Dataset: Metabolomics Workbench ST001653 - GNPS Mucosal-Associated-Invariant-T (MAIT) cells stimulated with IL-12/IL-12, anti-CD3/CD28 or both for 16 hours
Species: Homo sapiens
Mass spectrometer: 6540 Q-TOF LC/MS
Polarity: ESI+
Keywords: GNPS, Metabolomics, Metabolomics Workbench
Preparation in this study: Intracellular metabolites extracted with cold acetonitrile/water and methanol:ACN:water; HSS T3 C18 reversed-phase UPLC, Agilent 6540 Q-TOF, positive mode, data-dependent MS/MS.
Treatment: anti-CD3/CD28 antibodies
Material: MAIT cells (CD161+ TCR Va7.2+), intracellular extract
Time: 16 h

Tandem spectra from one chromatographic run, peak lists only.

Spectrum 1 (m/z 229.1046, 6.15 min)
Ion m/z    I [%]
71.049     5
74.988     7
85.028     9
93.905     5
108.043    7
117.973    16
142.926    8
142.987    12
171.062    100
171.117    3
172.931    17
173.066    6
180.906    3
182.933    16
229.106    25

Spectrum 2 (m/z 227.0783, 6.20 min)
Ion m/z    I [%]
70.065     29
94.110     10
95.046     6
108.051    15
114.952    12
121.090    25
121.112    4
122.981    6
126.036    25
142.892    8
164.920    6
171.061    100

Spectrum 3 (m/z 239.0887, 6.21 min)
Ion m/z    I [%]
70.956     43
70.987     3
116.964    11
118.965    100
119.020    4
145.014    25
146.978    18
163.075    17
173.857    9
173.915    3
178.083    51
186.913    5
198.929    29
198.951    3
199.136    18

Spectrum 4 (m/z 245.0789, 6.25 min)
Ion m/z    I [%]
61.029     54
61.039     100
61.060     12
61.082     5
78.924     8
96.936     90
96.987     3
114.089    20
130.945    82
132.940    9
154.081    26
171.931    58
178.924    27
186.909    52
186.941    6
188.907    53
200.922    55
206.920    25
216.088    58
216.152    3

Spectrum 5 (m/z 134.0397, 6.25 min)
Ion m/z    I [%]
60.985     36
61.020     4
62.981     38
74.023     30
74.989     38
75.002     100
78.995     10
81.936     14
90.966     7
92.899     23
96.952     7
118.919    13

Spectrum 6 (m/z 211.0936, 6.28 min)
Ion m/z    I [%]
67.935     68
67.969     4
68.961     26
72.936     59
72.959     5
84.959     16
96.960     49
96.987     5
97.030     9
101.939    29
113.965    37
122.970    51
125.111    4
127.954    54
136.060    76
136.107    9
136.861    16
142.006    48
152.899    15
152.978    100
153.985    53
154.056    36

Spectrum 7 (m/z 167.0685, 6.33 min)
Ion m/z    I [%]
81.949     11
84.960     100
91.959     19
94.958     4
96.938     13
120.954    8

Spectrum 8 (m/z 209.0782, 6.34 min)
Ion m/z    I [%]
92.965     26
95.009     12
123.887    85
123.919    7
123.950    3
138.959    21
142.066    8
149.096    55
149.905    6
152.978    99
153.033    6
153.050    21
153.192    5
177.909    100
200.860    31
201.771    12

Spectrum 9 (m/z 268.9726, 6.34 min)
Ion m/z    I [%]
60.043     39
62.945     32
65.012     100
65.051     7
66.010     19
80.947     37
99.976     27
100.007    3
109.978    88
110.021    4
135.870    56
135.905    5
156.101    60
156.169    5
212.889    40
212.943    22
233.217    5
233.284    5
248.241    5

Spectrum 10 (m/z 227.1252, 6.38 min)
Ion m/z    I [%]
72.987     91
93.126     6
99.966     81
111.950    100
111.990    9
112.006    4
152.903    91
171.998    9
183.043    22
186.881    31

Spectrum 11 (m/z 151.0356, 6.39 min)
Ion m/z    I [%]
66.019     65
67.940     11
68.941     26
68.982     100
69.981     22
83.014     15
86.017     37

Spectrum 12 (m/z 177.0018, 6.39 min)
Ion m/z    I [%]
69.044     27
82.978     29
94.901     38
95.016     39
118.066    56
119.895    22
120.951    100
120.997    4
138.960    31
138.987    4
139.095    4
139.125    4

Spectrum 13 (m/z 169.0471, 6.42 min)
Ion m/z    I [%]
89.939     99
89.965     14
90.050     14
93.094     19
94.965     16
95.083     50
96.936     59
96.957     16
98.085     17
99.941     20
104.940    38
104.956    47
113.039    7
117.903    21
120.953    100
122.967    85
126.969    56
126.998    6
130.933    27
131.029    29
137.131    34
140.967    32

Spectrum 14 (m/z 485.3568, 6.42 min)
Ion m/z    I [%]
106.953    13
184.169    60
184.226    3
185.175    19
207.996    3
285.178    7
301.807    6
311.824    6
317.779    10
343.017    9
345.239    9
350.831    4
353.876    5
359.875    5
375.184    4
387.272    2
412.791    5
412.837    4
485.358    100

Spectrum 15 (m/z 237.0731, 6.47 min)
Ion m/z    I [%]
84.957     14
117.959    38
123.079    91
123.134    5
133.907    22
134.908    23
138.127    6
149.905    47
149.937    7
149.954    4
152.899    18
160.158    7
174.051    100
177.903    37
177.931    4

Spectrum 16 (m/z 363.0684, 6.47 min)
Ion m/z    I [%]
90.978     47
110.082    40
110.110    7
184.907    11
185.039    27
195.877    17
242.912    70
245.956    12
275.775    82
309.172    32
319.249    84
332.075    5
363.072    100

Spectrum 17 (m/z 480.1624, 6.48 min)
Ion m/z    I [%]
137.059    73
195.046    56
204.906    6
234.186    5
277.039    40
302.980    35
335.788    17
355.001    74
368.994    100
369.082    6
386.779    44
397.779    52
428.973    17
440.772    67
444.422    12
444.881    69
446.867    4
447.287    7

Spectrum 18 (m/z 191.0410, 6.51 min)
Ion m/z    I [%]
73.066     3
93.011     43
100.928    5
108.924    33
115.005    69
122.969    52
128.943    10
133.904    40
134.890    38
135.029    25
145.046    46
145.078    5
156.955    100
157.004    5
185.197    10
189.161    15

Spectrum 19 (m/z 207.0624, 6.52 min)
Ion m/z    I [%]
63.046     19
76.989     5
100.048    29
101.923    4
102.944    42
109.022    22
114.950    9
115.150    10
126.978    51
127.025    4
132.901    52
133.126    3
147.936    32
149.905    100
150.169    4
150.913    49
151.022    25
154.055    9
194.775    5

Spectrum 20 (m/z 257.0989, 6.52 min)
Ion m/z    I [%]
129.877    73
158.074    27
160.076    69
160.118    8
167.989    45
168.029    4
169.046    29
172.861    100
172.912    7
185.910    32
196.914    42
216.827    83
216.864    9
222.835    67

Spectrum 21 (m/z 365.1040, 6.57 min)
Ion m/z    I [%]
80.949     28
80.974     4
153.023    27
169.203    8
188.040    14
195.910    44
195.967    3
196.884    22
203.050    100
203.123    4
217.045    41
264.730    11
276.822    29
305.898    75
305.947    10
305.970    5

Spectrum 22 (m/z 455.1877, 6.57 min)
Ion m/z    I [%]
97.028     47
122.102    6
145.850    24
220.842    5
237.057    7
270.030    20
313.847    30
328.837    11
331.764    15
331.936    12
334.203    4
342.180    20
346.907    7
360.824    100
360.933    6
368.785    56
368.893    4
396.966    11
415.723    51
415.754    15
421.347    7
455.188    57

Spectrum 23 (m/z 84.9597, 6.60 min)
Ion m/z    I [%]
61.927     100

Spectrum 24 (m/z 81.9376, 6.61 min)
Ion m/z    I [%]
65.966     96
65.989     11
79.942     100
79.976     4

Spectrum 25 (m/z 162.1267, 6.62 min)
Ion m/z    I [%]
75.001     86
79.063     26
83.084     100
83.111     10
106.063    40
132.905    71

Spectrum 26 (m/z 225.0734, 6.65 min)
Ion m/z    I [%]
70.066     95
70.101     6
123.015    15
140.944    4
141.869    35
145.012    66
145.044    11
147.906    23
148.013    10
152.104    27
155.976    30
156.890    41
158.924    38
167.002    9
186.831    5
219.826    100
219.881    6
219.913    6

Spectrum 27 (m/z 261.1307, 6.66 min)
Ion m/z    I [%]
102.091    50
102.113    8
126.876    59
134.012    25
137.974    75
147.859    73
184.861    44
190.104    76
261.130    100

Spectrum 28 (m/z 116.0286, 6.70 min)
Ion m/z    I [%]
63.001     100
63.034     6
74.930     27

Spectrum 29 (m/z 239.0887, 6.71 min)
Ion m/z    I [%]
72.935     28
114.092    6
114.932    12
123.081    38
123.113    4
136.005    20
138.965    100
172.857    18
172.880    5
172.986    6
186.947    19
206.236    4
213.885    66
232.869    16

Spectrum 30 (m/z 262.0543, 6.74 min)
Ion m/z    I [%]
134.096    51
161.095    41
161.120    8
179.964    26
183.058    56
202.871    24
204.135    39
209.010    15
222.862    66
222.894    9
222.925    4
222.946    2
262.054    100

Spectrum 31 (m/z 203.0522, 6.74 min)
Ion m/z    I [%]
60.046     100
84.959     66
97.011     66
97.033     10
101.061    68
115.142    33
188.984    62

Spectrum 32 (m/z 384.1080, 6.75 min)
Ion m/z    I [%]
89.043     77
163.082    84
164.986    32
169.951    6
217.038    24
234.059    100
234.122    6
234.148    4
251.220    6
253.071    51
254.067    19
258.221    20
264.010    11
314.863    12
318.870    35
327.117    13
332.969    19
368.063    27
368.888    26
376.808    45
384.110    55

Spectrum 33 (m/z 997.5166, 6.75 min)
Ion m/z    I [%]
75.876     51
302.063    74
506.370    36
544.749    9
577.131    5
735.606    100
743.598    84
823.578    32
833.629    14
878.564    37
914.009    6
917.074    38
931.457    6
932.456    45
954.492    55
954.545    11
964.424    62
973.438    15
980.433    7
981.310    10

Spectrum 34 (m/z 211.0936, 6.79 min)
Ion m/z    I [%]
71.928     19
96.960     75
96.990     7
101.939    43
120.952    9
121.066    10
122.970    100
124.964    23
138.963    48
139.958    40
155.087    91
155.124    11

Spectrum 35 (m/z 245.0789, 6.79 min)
Ion m/z    I [%]
77.037     60
84.957     24
90.902     52
105.006    25
132.926    49
132.944    14
133.060    28
160.900    66
162.950    100
162.988    12
163.002    7
163.846    19
171.041    83
171.078    10
171.112    6
172.862    34
188.907    23
219.231    15
223.216    11
229.823    9

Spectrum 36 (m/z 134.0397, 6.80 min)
Ion m/z    I [%]
60.984     12
64.999     19
65.012     13
71.068     17
72.935     16
76.997     25
78.033     5
78.967     11
86.017     6
92.901     100
94.133     4
102.011    22
119.034    33

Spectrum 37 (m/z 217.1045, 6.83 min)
Ion m/z    I [%]
80.946     61
106.948    37
129.994    100
130.055    5
131.126    66
136.920    49
136.964    4
140.934    21
145.006    34
152.811    40
152.840    5
172.075    36
199.034    27

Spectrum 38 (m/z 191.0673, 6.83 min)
Ion m/z    I [%]
67.947     61
105.962    25
114.971    17
116.935    52
122.947    56
122.968    78
123.048    70
123.089    4
123.104    4
128.943    43
128.961    34
128.986    4
130.897    61
132.903    81
134.891    9
136.075    100
152.906    25
152.978    67
153.019    6
175.916    35
180.183    16
185.238    4

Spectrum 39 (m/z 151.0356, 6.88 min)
Ion m/z    I [%]
67.019     52
68.016     17
68.983     100
69.014     3
69.982     55
70.017     3
97.012     21
104.959    58
104.987    6
111.010    77
111.043    5
124.835    17

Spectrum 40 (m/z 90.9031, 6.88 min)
Ion m/z    I [%]
60.985     12
62.990     100
63.028     6
87.930     35

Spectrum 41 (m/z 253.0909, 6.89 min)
Ion m/z    I [%]
66.951     11
90.967     16
96.960     32
107.985    10
129.964    16
139.046    32
146.082    90
146.140    6
164.870    100
164.914    7
169.217    12
184.023    12
184.885    11
185.941    15
200.105    44
208.981    44
215.171    9
219.015    34
224.887    5
234.805    4
236.957    32
239.102    7

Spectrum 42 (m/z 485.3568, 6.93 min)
Ion m/z    I [%]
69.069     10
184.169    98
184.226    4
185.170    20
185.801    7
249.176    4
310.854    29
310.902    4
330.793    32
350.850    56
355.006    22
356.839    6
357.880    9
380.351    26
385.273    7
421.256    13
423.448    41
432.914    6
452.755    14
452.780    3
463.210    38
485.355    100

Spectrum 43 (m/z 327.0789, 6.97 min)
Ion m/z    I [%]
62.981     12
168.995    20
169.028    5
175.034    100
175.095    4
176.038    24
237.048    23
238.094    15
242.894    16
247.876    11
252.257    3
269.127    23
282.161    5
286.105    6

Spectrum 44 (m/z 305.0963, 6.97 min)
Ion m/z    I [%]
62.982     13
74.059     4
98.898     5
174.040    6
174.100    7
175.034    100
176.038    8
217.836    10

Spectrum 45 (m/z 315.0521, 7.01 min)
Ion m/z    I [%]
88.048     41
113.058    100
127.070    40
127.096    7
139.991    12
140.993    29
144.124    12
156.896    7
158.903    12
167.001    39
169.017    76
184.987    41
209.022    42
215.046    53
223.040    26
225.202    9
228.919    45
257.098    28
257.130    7
269.043    33
276.001    32
302.934    12

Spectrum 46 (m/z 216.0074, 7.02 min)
Ion m/z    I [%]
70.958     38
86.952     22
97.980     100
98.013     7
103.954    55
109.981    54
111.996    43
113.907    24
116.107    24
124.014    49
124.071    6
125.025    52
129.924    47
139.991    39
157.045    39
157.066    6
172.986    28
173.038    24
198.928    35
198.954    11
200.818    16
201.035    24

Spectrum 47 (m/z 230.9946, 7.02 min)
Ion m/z    I [%]
71.085     33
82.042     33
85.998     36
86.019     7
96.960     23
113.016    40
113.077    41
113.102    5
124.059    4
129.049    18
140.997    37
147.925    35
155.026    66
156.984    13
169.016    25
172.985    39
173.038    100
173.072    5
175.034    18
175.880    15
186.019    12
201.037    19

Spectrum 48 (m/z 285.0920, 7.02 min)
Ion m/z    I [%]
87.001     38
91.922     7
97.029     22
109.055    4
129.049    48
129.081    4
136.071    24
169.016    100
169.072    3
172.859    44
173.038    46
192.883    13
196.015    49
198.902    13
221.034    22
221.063    33
222.977    32
242.270    7
247.891    16
273.974    13

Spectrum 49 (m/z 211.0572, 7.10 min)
Ion m/z    I [%]
70.959     60
92.967     100
92.992     11
96.960     50
96.986     9
109.048    68
136.925    13
137.915    20
152.975    63
153.115    13
154.057    91
154.081    16
154.110    6
154.188    15
169.015    25
184.076    52
193.053    49
193.081    59
207.041    20
211.057    17

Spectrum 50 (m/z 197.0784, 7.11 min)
Ion m/z    I [%]
70.980     50
72.937     100
72.971     5
89.934     10
98.097     34
109.066    51
109.109    6
113.964    23
116.960    18
121.951    21
123.030    16
127.006    14
138.898    10
139.986    99
140.023    8
142.906    80
142.943    9
165.018    57
172.068    32
172.084    19
178.906    36
178.942    7

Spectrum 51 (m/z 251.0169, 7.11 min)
Ion m/z    I [%]
65.039     100
65.074     6
84.960     65
84.991     4
93.070     25
93.096     4
119.928    46
119.974    3
129.124    12
138.962    81
139.012    7
191.080    34
198.871    8
198.990    72
199.028    7
205.009    41
208.979    11
214.994    27
216.895    29

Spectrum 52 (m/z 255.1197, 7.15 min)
Ion m/z    I [%]
72.936     10
109.873    37
111.995    18
130.977    22
138.091    50
139.038    9
139.074    39
139.098    4
139.991    100
140.018    12
140.059    4
154.007    48
154.976    30
158.988    30
182.114    46
196.902    54
197.080    28
198.930    59
198.971    4

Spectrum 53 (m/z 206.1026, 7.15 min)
Ion m/z    I [%]
85.937     10
120.080    25
120.952    35
132.904    29
132.927    4
135.046    53
135.084    6
138.963    20
146.172    5
147.147    12
147.908    52
147.965    3
149.903    23
149.920    11
153.941    3
161.888    100
161.934    8
161.958    5
166.087    59
180.100    42
190.122    16

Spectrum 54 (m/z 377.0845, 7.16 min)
Ion m/z    I [%]
70.073     28
70.097     3
80.949     11
81.096     1
84.958     23
195.058    11
239.084    23
239.151    1
239.841    3
240.807    4
295.134    15
300.795    5
307.000    12
375.064    16
377.086    100

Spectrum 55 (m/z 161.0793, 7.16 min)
Ion m/z    I [%]
99.003     100
118.084    45
120.913    5
140.089    4

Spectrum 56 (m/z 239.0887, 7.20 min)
Ion m/z    I [%]
72.938     29
74.928     76
74.966     6
117.958    43
130.028    40
135.869    28
149.906    39
152.903    38
154.976    47
165.068    53
165.141    3
172.858    48
199.794    30
213.890    100
213.974    5
224.007    5

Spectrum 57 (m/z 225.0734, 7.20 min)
Ion m/z    I [%]
73.030     22
84.960     35
84.972     65
84.999     7
85.021     4
99.043     74
99.082     5
99.094     4
102.012    30
114.093    45
114.867    14
118.918    44
118.944    6
138.981    28
140.998    52
152.072    100
152.106    26
166.999    12
184.042    6
189.904    59

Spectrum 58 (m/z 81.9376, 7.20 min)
Ion m/z    I [%]
81.937     100
81.960     9

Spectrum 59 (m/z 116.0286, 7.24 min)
Ion m/z    I [%]
60.985     34
64.973     3
70.064     70
72.079     11
72.935     17
75.000     26
75.015     6
90.903     100
90.930     7
90.943     4

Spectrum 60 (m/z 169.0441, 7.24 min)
Ion m/z    I [%]
79.052     79
84.958     73
89.940     100
89.980     6
90.100     22
96.994     43
98.936     34
105.144    5
112.894    12
115.040    41
122.948    20
122.965    20
131.040    4
135.044    23
138.960    71
138.999    6
